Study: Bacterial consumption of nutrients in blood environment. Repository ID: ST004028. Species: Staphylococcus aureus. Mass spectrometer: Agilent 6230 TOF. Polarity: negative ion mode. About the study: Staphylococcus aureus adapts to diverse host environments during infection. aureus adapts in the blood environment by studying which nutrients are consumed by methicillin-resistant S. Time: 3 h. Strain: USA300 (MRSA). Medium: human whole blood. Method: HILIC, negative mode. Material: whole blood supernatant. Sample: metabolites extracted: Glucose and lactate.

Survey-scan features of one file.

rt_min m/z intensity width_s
10.80 756.806 6.4e3 13
10.81 696.782 6.1e3 53
10.83 260.909 6.5e3 36
10.83 256.952 6.4e3 5
10.85 313.089 1.0e4 14
10.85 224.997 7.5e3 12
10.85 272.079 6.8e3 23
10.86 265.941 9.9e3 84
10.86 830.752 6.8e3 65
10.88 704.804 1.4e4 97
10.88 286.051 9.1e3 6
10.90 96.970 1.5e4 137
10.90 111.857 1.1e4 16
10.90 248.040 7.7e3 78
10.90 260.906 6.1e3 5
10.91 155.005 1.1e4 29
10.91 250.963 7.7e3 48
10.93 580.310 1.3e4 10
10.93 256.954 8.7e3 5
10.93 152.994 6.3e3 28
10.95 266.935 1.4e4 92
10.95 386.060 1.3e4 8
10.95 454.049 1.1e4 9
10.95 225.057 7.3e3 31
10.95 371.097 6.8e3 11
10.95 658.009 6.6e3 8
10.96 370.087 3.2e4 9
10.96 438.075 1.5e4 8
10.96 283.008 1.2e4 42
10.96 506.062 1.0e4 9
10.96 292.071 9.3e3 10
10.96 590.022 7.9e3 7
10.96 300.076 7.0e3 8
10.96 260.909 6.7e3 29
10.98 310.115 2.0e4 10
10.98 217.936 1.0e4 66
10.98 522.035 9.7e3 9
10.98 219.940 7.8e3 23
10.98 296.979 7.7e3 16
10.98 296.038 7.3e3 7
10.98 155.052 6.9e3 16
11.01 194.974 2.3e4 102
11.01 264.108 1.2e4 9
11.03 214.958 8.0e3 31
11.05 194.101 2.3e4 13
11.05 279.076 2.1e4 21
11.05 220.941 1.9e4 33
11.05 262.909 9.3e3 96
11.05 211.087 8.5e3 8
11.05 324.891 6.6e3 105
11.06 400.908 3.3e4 98
11.06 252.057 8.8e3 7
11.10 688.829 1.3e4 69
11.11 536.883 2.2e4 70
11.11 620.843 1.7e4 87
11.11 198.951 9.6e3 25
11.11 1038.000 8.1e3 43
11.11 612.815 7.5e3 85
11.11 840.775 6.6e3 52
11.13 182.985 1.2e4 61
11.13 286.950 8.5e3 31
11.13 293.047 7.2e3 67
11.13 764.767 6.1e3 28
11.15 580.310 1.7e4 6
11.15 678.802 9.7e3 73
11.16 111.864 1.1e4 24
11.16 296.041 8.4e3 9
11.16 216.020 6.2e3 33
11.16 127.986 6.2e3 44
11.21 522.034 1.1e4 7
11.21 292.071 1.0e4 7
11.21 454.048 9.7e3 6
11.21 386.058 9.7e3 7
11.21 360.061 7.0e3 7
11.21 574.050 6.5e3 7
11.21 658.009 6.3e3 6
11.23 370.088 3.5e4 7
11.23 342.164 3.3e4 9
11.23 438.074 1.6e4 10
11.23 506.062 1.1e4 7
11.23 224.997 1.0e4 19
11.23 274.175 9.1e3 7
11.23 590.021 8.5e3 8
11.23 219.944 7.7e3 10
11.23 385.938 6.9e3 76
11.23 155.050 6.7e3 14
11.25 438.076 1.7e4 8
11.25 1055.868 6.2e3 65
11.26 136.862 2.2e4 49
11.26 155.004 1.4e4 22
11.28 136.987 3.3e4 57
11.28 792.850 7.1e3 33
11.30 104.953 2.2e4 88
11.31 452.921 1.7e4 30
11.31 238.931 1.7e4 58
11.31 374.906 9.5e3 59
11.31 756.813 8.6e3 65
11.31 694.780 8.1e3 19
11.31 240.931 7.1e3 35
11.33 458.868 1.1e4 71
